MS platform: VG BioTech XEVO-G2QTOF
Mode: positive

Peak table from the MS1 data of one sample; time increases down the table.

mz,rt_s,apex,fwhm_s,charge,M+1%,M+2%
141.983,631,3.6e2,2,-,-,-
113.018,632,4.5e2,0,-,-,-
283.267,632,6.4e2,1,-,-,-
113.018,633,3.0e2,1,-,-,-
113.016,633,3.4e2,1,-,-,-
141.983,634,3.9e2,1,-,-,-
163.039,634,4.7e2,1,-,-,-
186.981,634,4.2e2,3,-,-,-
182.960,635,3.1e2,3,-,-,-
223.985,635,4.1e2,1,-,-,-
186.982,636,4.0e2,1,-,-,-
283.265,636,6.6e2,3,-,-,-
131.533,637,3.9e2,9,-,-,-
186.985,637,3.3e2,2,-,-,-
182.964,637,3.0e2,3,-,-,-
141.983,638,4.6e2,2,-,-,-
91.502,638,3.3e2,2,-,-,-
223.990,639,6.0e2,5,-,-,-
283.264,639,7.6e2,4,1,27,-
140.995,639,3.0e2,1,-,-,-
142.125,640,3.2e2,1,-,-,-
110.020,641,3.1e2,2,-,-,-
182.961,641,3.0e2,5,-,-,-
113.014,641,3.4e2,2,-,-,-
283.267,641,5.8e2,2,-,-,-
90.508,641,5.4e2,1,-,-,-
190.957,642,3.3e2,1,-,-,-
283.259,642,6.4e2,1,1,23,-
186.981,642,5.6e2,4,1,8,-
113.016,642,5.5e2,2,-,-,-
267.269,642,4.1e2,5,-,-,-
284.910,643,4.0e2,4,-,-,-
112.518,643,4.3e2,3,-,-,-
267.263,643,3.7e2,1,-,-,-
223.986,643,3.2e2,3,-,-,-
141.979,644,3.4e2,1,-,-,-
140.994,644,3.1e2,3,-,-,-
91.502,644,3.2e2,2,-,-,-
156.991,644,3.2e2,1,-,-,-
284.915,645,2.9e2,2,-,-,-
223.986,646,3.2e2,1,-,-,-
139.987,646,6.4e2,2,-,-,-
267.273,646,4.2e2,1,-,-,-
142.122,646,4.7e2,3,-,-,-
90.503,647,4.4e2,1,-,-,-
91.503,647,2.9e2,1,-,-,-
255.233,648,4.3e2,1,-,-,-
101.072,649,3.5e2,1,-,-,-
224.165,649,2.9e2,1,-,-,-
281.243,649,3.3e2,1,-,-,-
147.930,650,3.3e2,1,-,-,-
280.269,650,3.2e2,1,-,-,-
363.310,650,3.7e2,2,-,-,-
249.260,650,2.9e2,1,-,-,-
280.266,650,4.2e2,1,-,-,-
297.242,651,4.3e2,1,-,-,-
263.237,651,3.8e2,1,-,-,-
227.201,651,3.2e2,0,-,-,-
255.232,651,5.4e2,2,-,-,-
381.080,651,4.2e2,1,-,-,-
224.168,651,3.3e2,1,-,-,-
282.250,651,3.5e2,1,-,-,-
163.038,651,3.4e2,1,-,-,-
255.230,651,6.4e2,3,-,-,-
263.238,652,3.6e2,1,-,-,-
224.163,652,6.3e2,2,-,-,-
153.132,652,4.0e2,2,-,-,-
381.076,652,2.9e2,1,-,-,-
112.017,652,7.4e2,3,-,-,-
163.041,652,3.0e2,1,-,-,-
280.261,652,4.8e2,2,-,-,-
259.203,652,3.4e2,0,-,-,-
465.378,652,4.1e2,1,-,-,-
449.112,652,4.0e2,1,-,-,-
251.049,652,3.4e2,2,-,-,-
299.257,652,2.9e2,1,-,-,-
171.147,652,6.2e2,1,-,-,-
297.241,652,6.0e2,2,1,23,-
570.457,652,3.1e2,1,-,-,-
265.251,652,6.3e2,2,-,-,-
526.424,652,3.7e2,1,-,-,-
381.076,652,3.3e2,1,-,-,-
182.958,653,3.3e2,1,-,-,-
223.990,653,4.8e2,2,-,-,-
227.204,653,3.3e2,1,-,-,-
227.200,653,4.4e2,2,-,-,-
459.313,653,4.4e2,1,-,-,-
466.408,653,3.2e2,1,-,-,-
297.246,653,4.2e2,1,-,-,-
547.363,653,3.5e2,2,-,-,-
591.388,653,3.2e2,0,-,-,-
422.385,653,3.0e2,1,-,-,-
153.128,653,5.7e2,2,-,-,-
224.161,653,5.6e2,1,-,-,-
371.253,653,3.1e2,1,-,-,-
482.401,653,3.8e2,2,-,-,-
503.325,653,3.6e2,4,-,-,-
237.220,653,3.1e2,4,-,-,-
282.279,653,4.0e2,1,-,-,-
510.439,653,3.3e2,1,-,-,-
381.082,653,2.9e2,1,-,-,-
280.263,653,4.8e2,3,-,-,-
679.437,653,3.0e2,3,-,-,-
249.257,654,7.2e2,2,-,-,-
263.236,654,4.3e2,1,-,-,-
268.080,654,3.0e2,0,-,-,-
241.216,654,3.0e2,2,-,-,-
466.414,654,3.8e2,3,-,-,-
459.313,654,7.3e2,2,-,-,-
352.325,654,6.0e2,3,-,-,-
422.377,654,4.7e2,1,-,-,-
227.202,654,3.7e2,3,-,-,-
415.282,654,3.6e2,3,-,-,-
421.362,654,3.4e2,2,-,-,-
465.373,654,4.7e2,3,-,-,-
335.196,654,3.0e2,2,-,-,-
97.101,654,2.9e2,3,-,-,-
153.128,656,6.3e2,3,-,-,-
181.123,656,3.4e2,1,-,-,-
591.392,656,3.3e2,2,-,-,-
268.083,656,4.2e2,2,-,-,-
144.981,656,4.9e2,3,-,-,-
503.340,656,4.3e2,2,-,-,-
109.101,656,4.0e2,4,-,-,-
110.020,656,7.1e2,5,-,-,-
279.232,656,6.7e2,1,-,-,-
377.335,656,5.6e2,0,-,-,-
171.146,656,4.6e2,1,-,-,-
279.156,656,3.1e2,1,-,-,-
285.277,656,2.9e2,1,-,-,-
282.248,657,4.4e2,1,-,-,-
153.137,657,4.1e2,1,-,-,-
614.489,657,4.3e2,2,-,-,-
658.512,657,3.0e2,2,-,-,-
465.381,657,3.5e2,5,-,-,-
547.356,657,4.6e2,4,-,-,-
235.135,657,4.2e2,2,-,-,-
591.388,657,3.6e2,1,-,-,-
263.240,657,3.1e2,1,-,-,-
411.212,657,2.9e2,1,-,-,-
297.243,657,7.0e2,5,-,-,-
240.164,657,2.9e2,1,-,-,-
482.406,657,6.2e2,4,-,-,-
570.454,657,4.3e2,3,-,-,-
295.222,657,4.2e2,1,-,-,-
421.367,657,3.8e2,1,-,-,-
321.214,657,4.9e2,2,-,-,-
187.125,658,4.2e2,1,-,-,-
123.115,658,3.7e2,1,-,-,-
438.379,658,6.9e2,4,-,-,-
415.281,658,5.0e2,2,-,-,-
240.159,658,3.9e2,1,-,-,-
153.125,658,5.0e2,2,-,-,-
526.426,658,4.5e2,4,-,-,-
179.065,658,3.6e2,1,-,-,-
391.286,658,4.7e2,1,-,-,-
371.251,658,4.3e2,1,-,-,-
223.987,658,4.3e2,1,-,-,-
181.124,658,3.3e2,2,-,-,-
249.255,658,5.3e2,1,-,-,-
268.085,658,4.2e2,1,-,-,-
293.209,658,3.2e2,2,-,-,-
265.253,658,5.1e2,3,-,-,-
371.255,659,4.3e2,2,-,-,-
207.159,659,3.2e2,3,-,-,-
570.463,659,2.9e2,2,-,-,-
528.245,659,2.9e2,1,-,-,-
591.379,659,2.9e2,1,-,-,-
235.132,659,4.0e2,1,-,-,-
549.176,659,3.2e2,1,-,-,-
391.277,659,3.1e2,1,-,-,-
927.250,659,2.8e2,1,-,-,-
235.136,659,3.6e2,1,-,-,-
333.299,659,6.7e2,3,1,20,-
549.166,659,3.4e2,3,-,-,-
635.414,659,3.5e2,2,-,-,-
254.153,659,3.0e2,1,-,-,-
269.244,659,2.9e2,2,-,-,-
153.137,659,3.5e2,2,-,-,-
637.304,660,4.6e2,2,-,-,-
549.185,660,3.0e2,0,-,-,-
326.296,660,5.1e2,1,-,-,-
268.272,660,6.5e2,5,-,-,-
265.248,660,3.9e2,2,-,-,-
482.394,660,3.5e2,1,-,-,-
223.985,660,3.1e2,1,-,-,-
100.078,660,3.0e2,1,-,-,-
282.256,660,2.9e2,2,-,-,-
327.306,660,2.9e2,1,-,-,-
255.236,660,4.8e2,1,-,-,-
295.226,660,4.7e2,2,-,-,-
184.987,660,3.4e2,1,-,-,-
421.357,660,3.7e2,1,-,-,-
443.278,660,3.6e2,2,-,-,-
293.206,660,3.5e2,1,-,-,-
240.160,660,5.8e2,2,-,-,-
570.452,660,3.3e2,1,-,-,-
269.249,660,3.1e2,1,-,-,-
184.132,661,3.3e2,1,-,-,-
235.136,661,3.9e2,1,-,-,-
